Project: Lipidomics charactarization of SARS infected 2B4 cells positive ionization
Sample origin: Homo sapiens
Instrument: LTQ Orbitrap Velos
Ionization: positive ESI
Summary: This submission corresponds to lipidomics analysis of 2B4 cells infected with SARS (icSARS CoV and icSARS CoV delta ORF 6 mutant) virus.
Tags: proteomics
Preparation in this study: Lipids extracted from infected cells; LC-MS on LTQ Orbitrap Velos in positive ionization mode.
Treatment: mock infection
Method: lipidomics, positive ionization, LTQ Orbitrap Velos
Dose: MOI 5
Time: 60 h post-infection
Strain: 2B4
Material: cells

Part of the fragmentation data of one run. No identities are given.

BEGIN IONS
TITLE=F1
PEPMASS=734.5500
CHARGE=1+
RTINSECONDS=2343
184.0210 999
185.0063 328
186.0208 141
350.2311 72
385.2651 20
END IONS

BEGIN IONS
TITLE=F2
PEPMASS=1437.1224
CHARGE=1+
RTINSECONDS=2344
915.6455 999
732.5823 947
705.6562 648
746.5795 93
719.7417 46
916.6110 33
704.7087 32
888.7546 31
733.4500 27
END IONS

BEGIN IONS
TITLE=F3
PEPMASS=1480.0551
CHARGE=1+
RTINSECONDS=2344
759.6539 999
721.6279 716
720.6321 670
760.6881 534
758.5267 493
722.6688 346
735.6396 229
747.6431 198
734.6403 190
773.6081 167
733.5168 111
774.7141 103
1421.2976 97
748.7014 97
772.7214 83
736.6591 72
845.6434 70
904.7637 65
746.8496 53
732.7625 46
749.5579 44
903.6273 42
END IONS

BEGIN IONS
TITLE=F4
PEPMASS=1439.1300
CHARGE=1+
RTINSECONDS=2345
733.5776 999
916.6515 791
706.6119 779
732.6016 697
917.6560 674
734.5760 480
707.5933 455
915.6545 331
705.6000 311
747.6132 92
1380.1875 68
746.6608 61
720.6741 54
721.6816 44
748.6110 38
889.7762 34
890.7944 26
719.7330 25
END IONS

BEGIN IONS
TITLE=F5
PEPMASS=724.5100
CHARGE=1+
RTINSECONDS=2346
365.2617 999
364.2656 740
366.2400 531
706.5344 358
360.2618 320
361.2612 231
668.3766 167
359.2625 163
583.5292 47
648.4421 31
366.8478 28
363.2688 20
267.2322 20
END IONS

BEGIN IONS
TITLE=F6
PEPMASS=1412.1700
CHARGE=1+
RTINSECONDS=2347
706.6027 999
705.6132 524
707.6061 506
889.6608 503
890.6553 465
888.6667 145
720.6357 51
721.6881 29
END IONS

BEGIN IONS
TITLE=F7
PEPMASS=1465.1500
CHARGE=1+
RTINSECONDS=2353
759.5897 999
942.6842 803
706.6068 678
943.6687 678
758.5889 676
760.5862 561
707.5987 445
941.6606 351
733.5618 330
705.6502 304
732.5620 288
773.5991 93
1406.0538 65
720.7128 62
772.6086 48
747.7364 41
746.6895 39
721.6355 37
774.6736 35
719.8083 23
889.8033 22
862.7858 21
END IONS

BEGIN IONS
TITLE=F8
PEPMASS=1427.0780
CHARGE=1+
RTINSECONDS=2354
721.6101 999
720.5672 801
706.6079 651
905.6874 588
904.6427 582
722.5858 453
707.5774 445
705.6492 376
903.6448 309
735.6928 87
735.0123 58
497.3881 48
825.7695 40
736.7091 38
708.4108 34
892.6449 33
834.6079 32
890.8414 30
737.8425 30
1368.1938 28
845.7520 28
791.6964 27
END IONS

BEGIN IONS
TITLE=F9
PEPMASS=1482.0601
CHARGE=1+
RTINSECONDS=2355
760.6999 999
759.7003 581
721.5999 331
724.0813 324
716.5107 318
1228.0201 314
766.5836 283
761.7297 265
758.8636 240
1423.2756 221
736.7372 220
706.6342 212
722.6185 202
762.7299 194
750.4832 190
959.7413 189
776.6165 182
775.6608 174
790.6917 161
749.5854 156
747.5690 151
960.8738 142
END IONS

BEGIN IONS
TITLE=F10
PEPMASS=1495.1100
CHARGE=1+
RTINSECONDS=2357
790.5994 999
973.6099 631
705.5720 405
759.7280 154
736.6356 115
762.7473 111
737.7273 74
734.6674 72
758.6581 72
760.6792 69
733.5345 63
761.7107 62
804.6705 61
763.6239 59
735.6473 59
732.6306 50
792.6902 46
773.7306 39
975.6499 34
1436.2965 33
787.7384 28
791.5598 28
END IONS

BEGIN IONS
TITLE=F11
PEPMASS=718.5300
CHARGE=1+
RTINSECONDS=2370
577.5198 999
184.0208 289
576.5572 138
556.5430 100
575.5555 93
578.1684 44
184.9858 26
700.5774 21
END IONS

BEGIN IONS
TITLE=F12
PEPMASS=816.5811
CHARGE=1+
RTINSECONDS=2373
184.0325 999
631.6052 277
675.5649 184
550.3347 146
506.4105 39
798.7281 27
756.5912 24
END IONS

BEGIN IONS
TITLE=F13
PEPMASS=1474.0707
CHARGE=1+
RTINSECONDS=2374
716.6182 999
758.6364 890
784.6356 711
690.5964 661
742.6565 441
768.7399 311
769.6049 245
759.6241 196
706.7753 185
732.6663 170
1415.1869 167
772.6779 165
760.7396 125
741.6732 112
798.8124 109
715.6398 106
730.7051 105
767.6833 87
967.7749 86
782.5896 81
952.8300 79
766.7646 71
END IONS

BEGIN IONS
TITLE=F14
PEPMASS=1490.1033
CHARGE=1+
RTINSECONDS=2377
759.5786 999
732.5594 880
758.5672 871
733.5594 771
785.5897 466
784.5827 298
968.7395 277
706.6238 216
969.7620 204
707.5563 184
786.6449 165
746.6854 152
747.6352 121
773.5897 113
705.6105 112
772.6334 98
942.6744 80
915.7943 69
967.6809 68
1432.1428 62
916.7227 55
941.6565 55
END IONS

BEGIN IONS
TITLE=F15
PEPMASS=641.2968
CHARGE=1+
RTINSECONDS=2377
624.2328 999
267.2151 602
339.9955 202
585.4998 75
622.8924 37
584.4708 26
249.2457 25
END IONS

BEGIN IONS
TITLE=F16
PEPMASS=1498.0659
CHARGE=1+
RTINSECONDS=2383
792.6293 999
766.5884 929
791.6218 562
732.6201 516
707.7012 462
706.6205 414
740.6069 378
758.6661 361
808.7057 342
974.7422 290
784.6373 276
793.6500 242
790.6429 224
975.8323 215
690.6672 188
1439.0659 185
780.6534 150
714.5554 149
976.8024 142
941.6453 134
708.7150 121
746.6945 115
END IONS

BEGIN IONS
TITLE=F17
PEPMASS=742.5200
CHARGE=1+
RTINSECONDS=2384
601.5322 999
600.6180 141
184.0322 111
599.5530 88
602.2385 43
683.4944 42
END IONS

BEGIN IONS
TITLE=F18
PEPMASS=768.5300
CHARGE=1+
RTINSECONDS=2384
627.5609 999
626.6289 143
184.0417 107
625.5924 82
709.5259 29
628.4663 21
END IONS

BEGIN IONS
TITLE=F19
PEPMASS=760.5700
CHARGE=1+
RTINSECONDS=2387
184.0123 999
185.0039 273
186.0282 104
END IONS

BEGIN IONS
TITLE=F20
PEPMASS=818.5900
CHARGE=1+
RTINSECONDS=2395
184.0139 999
185.0105 178
551.3470 114
633.6025 84
550.3323 52
552.3493 44
186.0252 40
759.5255 33
507.4701 22
END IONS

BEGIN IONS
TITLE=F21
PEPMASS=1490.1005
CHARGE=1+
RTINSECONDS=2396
758.5918 999
732.5324 820
784.5754 199
772.5903 148
746.6630 128
706.6407 107
968.6921 79
785.6656 71
915.6721 69
1431.0701 63
967.6476 56
941.7317 49
705.6581 40
720.5571 27
733.3542 20
END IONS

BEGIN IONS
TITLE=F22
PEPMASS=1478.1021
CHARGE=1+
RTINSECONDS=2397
758.5482 999
720.5648 819
746.5828 508
732.5730 426
772.6128 150
734.5657 140
1419.1274 98
760.5779 78
941.6829 68
903.6008 45
929.6711 34
759.4675 25
915.6918 21
END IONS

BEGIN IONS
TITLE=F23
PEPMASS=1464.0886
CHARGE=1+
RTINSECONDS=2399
732.5848 999
758.5942 758
706.5834 528
759.6043 268
942.6763 230
941.7057 217
746.6122 168
705.6590 159
720.6715 77
1405.1301 74
772.6298 73
915.7418 39
889.6257 30
817.7236 30
717.6714 26
773.7143 25
733.5466 24
747.5801 22
END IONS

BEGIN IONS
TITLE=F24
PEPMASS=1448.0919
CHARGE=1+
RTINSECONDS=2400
758.5917 999
690.5531 819
772.5930 143
716.6599 109
704.5417 100
941.7535 89
732.6666 79
1389.1561 61
873.6335 47
746.6954 23
END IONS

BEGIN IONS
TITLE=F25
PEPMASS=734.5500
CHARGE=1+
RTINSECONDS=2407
184.0303 999
185.0168 300
186.0105 113
END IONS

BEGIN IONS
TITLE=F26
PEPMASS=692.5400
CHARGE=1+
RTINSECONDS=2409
184.0018 999
185.0048 267
186.0167 111
636.4767 54
551.5107 36
451.3227 32
452.3293 32
END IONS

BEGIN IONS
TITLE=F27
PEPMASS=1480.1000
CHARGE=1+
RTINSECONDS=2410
790.6213 999
747.6262 632
690.5599 610
733.6027 488
759.6099 483
760.6278 420
734.6811 398
748.6055 391
721.5941 374
720.6730 347
732.6979 330
746.6057 326
758.6124 280
722.5947 227
1421.1793 131
804.7350 120
704.6599 90
761.6191 79
773.6810 72
973.7799 70
774.6786 61
735.7473 56
END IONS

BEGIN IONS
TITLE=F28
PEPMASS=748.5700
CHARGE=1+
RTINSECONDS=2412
184.0319 999
390.2889 699
185.0241 285
359.2618 187
388.2427 130
730.5547 129
186.0038 118
364.2607 85
385.2490 33
361.2806 24
END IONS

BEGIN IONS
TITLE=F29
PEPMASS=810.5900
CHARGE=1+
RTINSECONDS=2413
184.0204 999
184.9841 162
528.2446 46
669.6033 38
186.0253 31
625.5533 25
END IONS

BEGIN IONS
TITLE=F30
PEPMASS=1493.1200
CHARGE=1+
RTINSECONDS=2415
747.6379 999
746.6367 979
760.6305 223
761.6039 150
1434.1018 69
733.5506 69
759.6358 67
930.6890 63
734.6511 57
773.6481 47
929.7574 46
720.6368 44
721.6140 41
772.6172 39
735.7496 31
758.7698 29
732.6564 28
790.6791 26
748.7303 23
END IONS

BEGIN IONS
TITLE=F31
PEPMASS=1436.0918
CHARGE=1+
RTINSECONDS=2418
747.6035 999
746.6030 946
690.5840 903
691.5838 832
705.5844 191
761.6201 164
704.5754 127
915.6310 126
1378.1259 123
732.5746 122
760.7014 120
930.6827 90
717.6130 78
929.7264 78
716.5842 73
720.6318 67
721.5984 47
873.5709 41
874.6726 36
903.7689 29
END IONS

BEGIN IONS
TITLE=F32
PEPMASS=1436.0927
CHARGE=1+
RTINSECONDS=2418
746.5801 999
690.5656 882
704.5964 141
760.5903 124
929.7263 81
1377.0980 69
720.5144 66
716.6089 65
873.6270 39
747.2126 32
732.5587 21
END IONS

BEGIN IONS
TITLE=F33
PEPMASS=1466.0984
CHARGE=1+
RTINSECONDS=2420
746.5699 999
720.5626 923
734.5573 192
760.6052 184
733.5654 101
1407.1273 81
759.5887 66
903.6266 65
732.5740 60
929.6664 50
747.6620 43
707.5401 40
706.6477 33
758.6292 24
END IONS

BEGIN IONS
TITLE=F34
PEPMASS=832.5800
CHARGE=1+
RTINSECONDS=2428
184.0234 999
773.5510 298
772.5447 158
761.6309 106
647.5918 98
760.6705 85
649.5228 54
633.6252 38
475.4578 35
745.4830 31
774.5849 28
550.3479 27
648.6133 25
814.7196 20
END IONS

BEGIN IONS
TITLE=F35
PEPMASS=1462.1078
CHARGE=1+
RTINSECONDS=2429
716.6149 999
746.6324 959
772.6271 547
690.5693 426
730.6119 164
760.6952 151
704.6760 119
1403.1035 104
929.7349 93
786.5839 86
758.6953 64
899.7208 47
942.8060 43
955.7549 41
941.7727 40
759.6371 39
873.7100 37
732.6973 30
742.7272 27
703.6888 25
717.5150 24
720.6462 21
END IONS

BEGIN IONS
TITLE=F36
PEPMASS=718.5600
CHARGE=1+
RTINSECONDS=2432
184.0325 999
577.5403 183
184.9641 125
185.9954 32
576.5918 26
700.5801 26
END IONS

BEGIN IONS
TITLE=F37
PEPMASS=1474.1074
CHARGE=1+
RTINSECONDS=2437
784.6066 999
690.5498 697
758.5784 463
716.5995 435
798.6874 154
772.5885 89
1415.1488 82
704.5817 74
967.7012 71
692.5775 57
873.6938 52
730.6793 50
691.6183 39
941.6409 38
742.6635 38
782.6771 38
783.6162 32
732.6971 30
899.6196 21
END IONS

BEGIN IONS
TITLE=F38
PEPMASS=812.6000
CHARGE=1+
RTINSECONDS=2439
184.0089 999
627.5389 374
753.4905 239
184.9765 222
671.5007 73
185.9828 67
769.4913 67
794.5869 34
725.4850 27
605.6495 25
727.6545 22
754.4140 21
207.9191 20
END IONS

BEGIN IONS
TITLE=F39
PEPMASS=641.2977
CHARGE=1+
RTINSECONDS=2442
624.1932 999
267.2013 637
585.4149 262
339.9620 204
624.8632 26
249.1881 26
529.4185 24
622.5789 21
END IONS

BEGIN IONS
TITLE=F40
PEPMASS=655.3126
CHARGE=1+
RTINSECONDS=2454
638.2639 999
281.2243 759
339.9498 237
637.6527 118
509.4875 63
599.3260 57
263.2019 56
636.6958 34
598.4205 22
END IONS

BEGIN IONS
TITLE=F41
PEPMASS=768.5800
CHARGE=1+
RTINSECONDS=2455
184.0143 999
627.5559 474
709.5024 458
185.0123 203
585.5201 82
527.3553 74
185.9842 61
626.5699 57
528.3598 39
625.5602 35
526.3597 30
END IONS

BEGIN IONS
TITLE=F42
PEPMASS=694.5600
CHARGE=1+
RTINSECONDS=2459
184.0117 999
184.9980 340
638.4312 228
186.0014 150
637.4325 36
END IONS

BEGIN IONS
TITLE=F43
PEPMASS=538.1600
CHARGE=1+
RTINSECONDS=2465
521.1569 999
505.1206 364
283.0148 111
520.4404 111
281.0284 90
282.0193 52
519.6755 45
504.1364 36
END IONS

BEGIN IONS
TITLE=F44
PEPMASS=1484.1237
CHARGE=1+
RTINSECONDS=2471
792.6385 999
692.6074 894
718.5986 863
766.6132 708
767.6207 323
717.6027 252
768.6824 215
716.5984 164
806.6449 159
1425.1210 132
780.6770 128
706.7070 100
732.7075 96
975.6725 80
793.5820 66
949.7058 56
901.4979 50
875.6359 44
794.6239 44
781.7938 34
731.6056 34
691.6537 32
END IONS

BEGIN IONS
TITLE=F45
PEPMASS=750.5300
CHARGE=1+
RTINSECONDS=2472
365.2354 999
364.2560 738
366.2410 483
386.2585 388
732.5327 341
387.2479 283
385.2571 186
609.5284 87
390.2500 32
267.2497 30
266.2195 25
END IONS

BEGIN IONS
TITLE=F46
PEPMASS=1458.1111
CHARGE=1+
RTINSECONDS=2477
692.5948 999
766.5953 794
780.6350 147
706.6125 126
949.6630 115
1399.0797 61
767.5795 50
875.7463 49
742.6777 48
716.6573 43
691.5876 33
768.6517 27
END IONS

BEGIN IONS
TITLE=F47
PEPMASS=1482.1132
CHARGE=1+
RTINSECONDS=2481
766.5879 999
716.5941 843
792.6337 161
780.6233 136
730.6132 122
949.6855 90
690.5763 76
899.6582 56
1423.1245 52
692.6661 42
790.5676 38
767.2710 36
END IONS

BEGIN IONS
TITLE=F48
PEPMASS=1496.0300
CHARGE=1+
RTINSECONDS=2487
792.5499 999
780.7183 595
704.6700 569
766.6682 545
730.6810 446
976.7988 421
975.6909 320
793.6663 309
716.7043 234
1437.1976 212
703.6904 194
692.6813 182
732.5702 177
778.8143 169
790.6149 136
706.6046 121
690.6179 116
804.6888 116
806.6665 91
773.7639 75
744.6833 69
748.9084 65
END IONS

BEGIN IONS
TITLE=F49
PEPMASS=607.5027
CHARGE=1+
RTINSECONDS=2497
551.3623 999
279.2429 667
589.5286 101
495.2793 97
552.4248 43
309.2129 39
261.2846 33
277.2205 25
291.2143 24
267.1802 21
END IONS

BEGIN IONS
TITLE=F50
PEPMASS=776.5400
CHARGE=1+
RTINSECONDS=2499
391.2797 999
390.3007 696
392.2828 542
386.2921 341
758.5773 292
387.2893 235
385.2952 178
635.5811 81
591.6010 46
184.0191 40
757.6146 36
607.5254 22
END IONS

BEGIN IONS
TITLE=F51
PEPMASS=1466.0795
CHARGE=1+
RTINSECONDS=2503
719.6487 999
720.6296 837
746.6066 769
747.6179 734
718.6738 607
734.6909 603
748.6543 550
733.6753 440
732.6632 393
693.6427 314
773.6857 306
760.6896 294
692.6371 246
774.6859 189
759.7789 188
694.7328 171
706.6920 147
761.6270 134
1407.2031 130
772.7075 108
930.7576 100
707.7085 98
END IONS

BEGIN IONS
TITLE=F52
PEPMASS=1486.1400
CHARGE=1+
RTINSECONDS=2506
768.6327 999
718.6312 977
719.6178 551
767.6350 414
720.5978 349
794.6572 313
766.6238 285
693.5856 257
692.5627 256
793.6399 232
744.6289 179
782.6398 179
769.6823 168
1427.1821 148
732.6525 142
792.6790 127
742.6306 111
770.6346 105
694.6968 103
951.7693 80
781.6754 79
901.7521 76
END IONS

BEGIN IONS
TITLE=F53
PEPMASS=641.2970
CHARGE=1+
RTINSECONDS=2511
624.2012 999
585.4377 605
267.2350 601
339.9814 193
529.3907 56
570.5454 47
584.4053 40
303.1853 32
249.2267 31
624.8511 21
END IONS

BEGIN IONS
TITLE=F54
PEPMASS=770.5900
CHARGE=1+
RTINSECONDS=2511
727.4832 999
184.0258 984
184.9952 238
629.5308 201
647.5354 99
186.0241 76
386.2323 51
505.2529 42
728.1613 33
710.5221 22
711.4944 20
END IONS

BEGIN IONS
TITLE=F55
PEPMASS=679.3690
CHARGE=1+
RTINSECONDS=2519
323.3051 999
662.2806 965
322.0071 350
623.4378 196
305.3037 162
184.0183 42
567.4020 31
662.9349 27
END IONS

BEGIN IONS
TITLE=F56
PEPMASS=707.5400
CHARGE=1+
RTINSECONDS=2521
184.0278 999
651.4322 363
185.0164 215
595.3792 36
185.9747 29
566.5009 21
END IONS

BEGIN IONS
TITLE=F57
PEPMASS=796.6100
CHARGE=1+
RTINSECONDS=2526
184.0251 999
185.0168 192
753.5353 162
655.5536 47
186.0265 46
END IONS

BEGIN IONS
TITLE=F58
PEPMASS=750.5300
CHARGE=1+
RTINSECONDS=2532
609.5311 999
365.2658 346
364.2632 337
366.2638 176
732.5636 151
387.2804 143
386.2830 137
390.2824 103
385.2748 67
610.1748 40
361.2598 27
END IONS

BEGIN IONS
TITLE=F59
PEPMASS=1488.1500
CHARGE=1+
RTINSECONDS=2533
769.6264 999
719.6331 818
768.5983 795
720.6136 653
770.6427 619
718.6169 572
746.6102 219
783.6557 187
782.6655 173
742.5856 151
1429.2324 142
784.7738 111
744.6976 111
732.6290 107
953.7448 101
952.6702 100
734.7300 99
733.7869 96
772.6253 65
951.7784 62
745.6506 54
795.7764 52
END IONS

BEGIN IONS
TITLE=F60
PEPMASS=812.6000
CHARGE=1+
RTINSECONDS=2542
184.0266 999
627.5914 233
185.0031 223
185.9793 58
753.5809 35
END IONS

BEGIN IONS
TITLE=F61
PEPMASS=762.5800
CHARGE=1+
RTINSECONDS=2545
184.0720 999
185.0755 200
186.0748 101
450.9490 78
506.0581 67
444.8429 63
464.4633 58
146.0417 56
351.8281 55
214.8240 53
111.9052 52
END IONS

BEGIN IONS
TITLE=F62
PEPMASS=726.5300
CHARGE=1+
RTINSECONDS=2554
365.2766 999
364.2908 706
366.2718 545
708.5881 341
362.3009 294
363.3141 213
361.2924 155
667.5541 30
585.5687 26
END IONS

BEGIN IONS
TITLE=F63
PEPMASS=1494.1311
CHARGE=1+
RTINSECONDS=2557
760.6014 999
734.5794 879
748.6141 134
774.6176 129
917.6648 64
943.7126 50
1435.1034 50
735.2834 41
761.6659 32
733.6389 30
759.9654 29
END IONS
